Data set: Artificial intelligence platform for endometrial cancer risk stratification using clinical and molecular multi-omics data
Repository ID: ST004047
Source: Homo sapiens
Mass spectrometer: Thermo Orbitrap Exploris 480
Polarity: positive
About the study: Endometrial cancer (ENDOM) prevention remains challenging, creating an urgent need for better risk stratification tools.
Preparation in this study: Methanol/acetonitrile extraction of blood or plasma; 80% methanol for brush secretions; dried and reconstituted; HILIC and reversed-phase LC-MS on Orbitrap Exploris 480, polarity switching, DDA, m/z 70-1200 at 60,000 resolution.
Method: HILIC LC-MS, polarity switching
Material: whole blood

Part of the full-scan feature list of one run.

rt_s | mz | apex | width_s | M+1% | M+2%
17 | 74.096 | 1.6e7 | 13 | - | -
21 | 74.096 | 1.7e7 | 4 | - | -
24 | 475.297 | 1.2e7 | 3 | 31 | 5
25 | 74.096 | 1.8e7 | 3 | - | -
25 | 217.017 | 1.2e7 | 3 | 10 | 5
25 | 137.060 | 7.1e6 | 3 | 9 | -
25 | 134.060 | 2.2e7 | 3 | 9 | -
25 | 448.106 | 9.3e6 | 3 | 27 | 3
26 | 253.195 | 1.2e7 | 3 | 23 | -
26 | 271.206 | 1.2e7 | 3 | 21 | -
27 | 74.096 | 1.8e7 | 2 | - | -
27 | 255.211 | 9.0e6 | 3 | 20 | -
28 | 74.096 | 1.8e7 | 9 | - | -
29 | 708.511 | 1.5e7 | 3 | 47 | 12
29 | 663.453 | 7.3e7 | 3 | 49 | 12
29 | 430.380 | 2.7e7 | 3 | 28 | -
29 | 607.391 | 1.3e7 | 3 | 42 | 8
29 | 736.542 | 9.9e6 | 3 | 52 | 12
29 | 576.465 | 7.0e6 | 3 | 40 | -
30 | 531.407 | 2.5e8 | 3 | 34 | 6
30 | 429.373 | 2.5e7 | 4 | - | -
30 | 565.403 | 1.5e7 | 3 | - | -
30 | 566.409 | 9.7e6 | 3 | 53 | -
30 | 428.388 | 9.4e6 | 3 | 32 | -
30 | 446.399 | 8.0e6 | 3 | 43 | -
30 | 553.389 | 7.2e6 | 3 | 34 | -
30 | 538.444 | 7.1e6 | 3 | 33 | 17
31 | 549.408 | 9.5e6 | 3 | - | -
31 | 568.427 | 1.7e7 | 3 | 42 | 20
31 | 551.424 | 1.1e7 | 3 | 54 | 15
32 | 376.259 | 5.7e8 | 3 | 23 | 3
32 | 226.180 | 8.0e7 | 3 | 15 | -
32 | 421.317 | 7.4e7 | 3 | 26 | 4
32 | 228.196 | 6.9e7 | 3 | 14 | -
32 | 449.348 | 5.0e7 | 4 | 27 | 4
32 | 393.286 | 5.0e7 | 3 | 21 | 4
32 | 209.154 | 3.2e7 | 3 | 12 | -
32 | 244.191 | 3.2e7 | 3 | 18 | -
32 | 173.133 | 3.1e7 | 3 | 15 | -
32 | 191.143 | 2.4e7 | 3 | 12 | -
32 | 208.170 | 2.0e7 | 3 | 13 | -
32 | 95.086 | 1.7e7 | 3 | 8 | -
32 | 219.174 | 1.6e7 | 3 | 15 | -
32 | 163.148 | 1.5e7 | 3 | 12 | -
32 | 193.159 | 1.5e7 | 3 | 16 | -
32 | 198.185 | 1.4e7 | 3 | 12 | -
32 | 175.148 | 1.3e7 | 3 | 16 | -
32 | 81.070 | 1.2e7 | 3 | - | -
32 | 338.342 | 1.1e7 | 4 | 23 | -
32 | 211.169 | 1.1e7 | 3 | 12 | -
32 | 181.159 | 9.4e6 | 3 | 12 | -
32 | 482.381 | 8.9e6 | 3 | 28 | -
32 | 347.315 | 8.6e6 | 3 | - | -
32 | 336.311 | 7.1e6 | 4 | 18 | -
32 | 312.159 | 6.8e6 | 3 | 26 | -
33 | 286.144 | 7.2e7 | 3 | 20 | 2
33 | 319.284 | 3.0e7 | 3 | 18 | -
33 | 352.321 | 1.9e7 | 3 | 27 | -
33 | 391.342 | 1.6e7 | 3 | 26 | -
33 | 354.337 | 7.2e6 | 3 | 20 | -
33 | 335.294 | 7.1e6 | 4 | 22 | -
33 | 377.326 | 7.1e6 | 3 | 18 | -
33 | 363.310 | 7.4e7 | 3 | 21 | 4
33 | 380.337 | 2.5e7 | 3 | 20 | -
33 | 408.368 | 1.3e7 | 3 | 27 | -
33 | 336.326 | 7.3e6 | 4 | 20 | -
34 | 424.363 | 8.0e7 | 3 | 24 | 5
34 | 407.337 | 5.8e7 | 3 | 23 | 4
34 | 315.134 | 3.9e7 | 4 | 18 | -
34 | 452.394 | 2.9e7 | 3 | 25 | -
34 | 438.379 | 1.5e7 | 3 | 20 | -
34 | 435.368 | 1.1e7 | 3 | 27 | -
34 | 421.352 | 7.9e6 | 3 | 24 | -
35 | 415.211 | 1.7e8 | 3 | 27 | 4
35 | 460.269 | 7.1e7 | 3 | 28 | 5
35 | 119.086 | 3.0e7 | 3 | 11 | -
35 | 272.259 | 1.4e7 | 3 | 25 | -
35 | 212.020 | 1.2e7 | 3 | 12 | 10
35 | 254.248 | 9.5e6 | 3 | 15 | -
35 | 488.300 | 7.8e6 | 4 | 32 | -
35 | 432.238 | 6.6e6 | 3 | 26 | -
35 | 135.080 | 6.6e6 | 3 | - | -
35 | 496.420 | 4.2e7 | 3 | 29 | 4
35 | 482.405 | 2.8e7 | 3 | 30 | 4
35 | 479.394 | 7.8e6 | 3 | 28 | -
35 | 465.378 | 7.3e6 | 3 | 29 | -
36 | 468.389 | 1.2e8 | 3 | 27 | 5
36 | 171.149 | 4.8e7 | 3 | 11 | -
36 | 451.363 | 3.2e7 | 3 | 27 | 7
36 | 467.457 | 1.1e7 | 3 | 32 | -
36 | 495.488 | 7.9e6 | 3 | 33 | -
37 | 255.207 | 1.2e8 | 3 | 16 | 1
37 | 540.447 | 4.0e7 | 3 | 33 | 6
37 | 256.191 | 7.2e6 | 3 | 17 | -
37 | 512.415 | 1.5e8 | 3 | 30 | 6
37 | 526.431 | 3.6e7 | 3 | 31 | 6
37 | 495.389 | 2.2e7 | 3 | 29 | -
37 | 241.191 | 8.6e6 | 3 | 12 | -
38 | 289.119 | 4.5e7 | 4 | 16 | 1
38 | 584.473 | 4.2e7 | 3 | 33 | 8
38 | 498.400 | 7.4e6 | 3 | 27 | -
39 | 556.442 | 1.4e8 | 3 | 31 | 6
39 | 570.457 | 3.7e7 | 3 | 34 | 7
39 | 539.415 | 1.2e7 | 3 | 32 | -
39 | 301.076 | 1.1e7 | 3 | 13 | -
39 | 184.061 | 6.9e6 | 5 | - | -
39 | 628.499 | 3.6e7 | 3 | 33 | -
39 | 437.374 | 1.6e7 | 3 | - | -
39 | 243.207 | 9.5e6 | 3 | 13 | -
39 | 542.426 | 7.7e6 | 3 | 26 | -
39 | 547.160 | 6.5e6 | 3 | 36 | -
40 | 600.468 | 1.1e8 | 3 | 34 | 7
40 | 614.484 | 2.9e7 | 3 | 37 | 17
40 | 216.196 | 2.7e7 | 3 | 13 | -
40 | 198.185 | 1.6e7 | 3 | 14 | -
40 | 464.385 | 1.6e7 | 3 | 30 | -
40 | 423.169 | 1.4e7 | 3 | 25 | 32
40 | 172.072 | 1.1e7 | 3 | - | -
40 | 195.088 | 1.0e7 | 4 | - | -
40 | 181.159 | 8.2e6 | 3 | - | -
40 | 583.441 | 7.5e6 | 3 | 36 | -
40 | 163.148 | 7.0e6 | 3 | - | -
41 | 340.285 | 1.1e7 | 3 | 23 | -
41 | 675.531 | 1.1e7 | 2 | 48 | -
41 | 672.526 | 2.8e7 | 3 | - | -
41 | 658.510 | 2.8e7 | 3 | 40 | 7
41 | 74.097 | 2.1e7 | 11 | - | -
41 | 338.269 | 1.9e7 | 3 | 21 | -
41 | 156.138 | 1.8e7 | 3 | - | -
41 | 352.248 | 7.0e6 | 3 | - | -
42 | 644.494 | 1.1e8 | 3 | 37 | 8
42 | 288.254 | 2.5e7 | 3 | 17 | -
42 | 191.082 | 7.8e6 | 4 | - | -
42 | 630.478 | 7.6e6 | 3 | 37 | -
42 | 174.079 | 6.8e6 | 3 | - | -
43 | 716.552 | 2.5e7 | 3 | 37 | -
43 | 702.536 | 1.8e7 | 3 | 41 | -
43 | 452.384 | 6.5e6 | 3 | 31 | -
43 | 688.520 | 1.0e8 | 3 | 37 | 9
43 | 363.216 | 1.9e7 | 3 | - | -
43 | 143.118 | 1.2e7 | 2 | - | -
44 | 760.578 | 2.3e7 | 3 | 41 | -
44 | 746.562 | 1.6e7 | 3 | 42 | -
44 | 405.373 | 1.3e7 | 3 | 28 | -
44 | 301.118 | 1.1e7 | 3 | - | -
44 | 122.071 | 8.1e6 | 3 | - | -
45 | 732.547 | 6.0e7 | 3 | 41 | -
45 | 804.604 | 1.5e7 | 2 | - | -
45 | 413.305 | 1.3e7 | 3 | - | -
45 | 439.164 | 1.0e7 | 3 | - | -
45 | 776.573 | 4.7e7 | 4 | - | -
45 | 299.139 | 3.5e7 | 3 | 18 | -
45 | 307.227 | 1.7e7 | 2 | - | -
45 | 585.269 | 1.4e7 | 3 | 36 | -
45 | 584.263 | 1.0e7 | 3 | - | -
46 | 279.232 | 5.1e7 | 3 | 22 | -
46 | 577.482 | 4.4e7 | 3 | - | -
46 | 559.472 | 3.9e7 | 3 | 36 | -
46 | 575.467 | 3.5e7 | 3 | - | -
46 | 557.456 | 2.9e7 | 3 | - | -
46 | 435.347 | 8.7e6 | 4 | - | -
46 | 403.357 | 8.0e6 | 6 | - | -
46 | 503.409 | 7.4e6 | 5 | - | -
47 | 806.569 | 9.4e8 | 3 | 51 | -
47 | 808.582 | 4.1e8 | 3 | 43 | -
47 | 834.600 | 1.3e8 | 3 | 46 | -
47 | 794.605 | 9.8e7 | 3 | 44 | -
47 | 768.590 | 9.8e7 | 2 | 48 | 23
47 | 290.269 | 7.8e7 | 3 | 21 | -
47 | 766.574 | 6.9e7 | 3 | 52 | -
47 | 832.584 | 6.6e7 | 3 | 52 | -
47 | 792.591 | 5.0e7 | 2 | 54 | -
47 | 302.305 | 4.7e7 | 2 | 20 | -
47 | 89.619 | 3.8e7 | 3 | - | -
47 | 742.574 | 2.5e7 | 3 | - | -
47 | 796.623 | 2.2e7 | 3 | 31 | -
47 | 818.606 | 2.1e7 | 3 | 71 | -
47 | 89.731 | 2.0e7 | 3 | - | -
47 | 790.574 | 1.6e7 | 3 | 54 | -
47 | 816.590 | 1.1e7 | 2 | - | -
47 | 856.582 | 9.5e6 | 2 | - | -
47 | 683.474 | 9.4e6 | 2 | - | -
47 | 854.568 | 8.9e6 | 2 | 38 | -
47 | 617.434 | 7.8e6 | 2 | 42 | -
47 | 89.955 | 6.8e6 | 3 | - | -
47 | 758.569 | 1.8e9 | 3 | 47 | 20
47 | 782.569 | 1.6e9 | 3 | 49 | -
47 | 784.583 | 6.2e8 | 3 | 42 | -
47 | 786.599 | 3.7e8 | 3 | 43 | 14
47 | 810.600 | 3.5e8 | 3 | 50 | 21
47 | 780.553 | 1.9e8 | 3 | 51 | -
47 | 184.073 | 1.7e8 | 3 | - | -
47 | 756.553 | 1.2e8 | 3 | - | -
47 | 804.552 | 6.2e7 | 3 | 47 | -
47 | 86.953 | 6.0e7 | 3 | - | -
47 | 246.243 | 3.6e7 | 2 | 16 | -
47 | 830.569 | 3.1e7 | 3 | 58 | -
47 | 87.064 | 3.1e7 | 3 | - | -
47 | 828.552 | 1.5e7 | 3 | 69 | -
47 | 796.524 | 1.3e7 | 3 | 46 | -
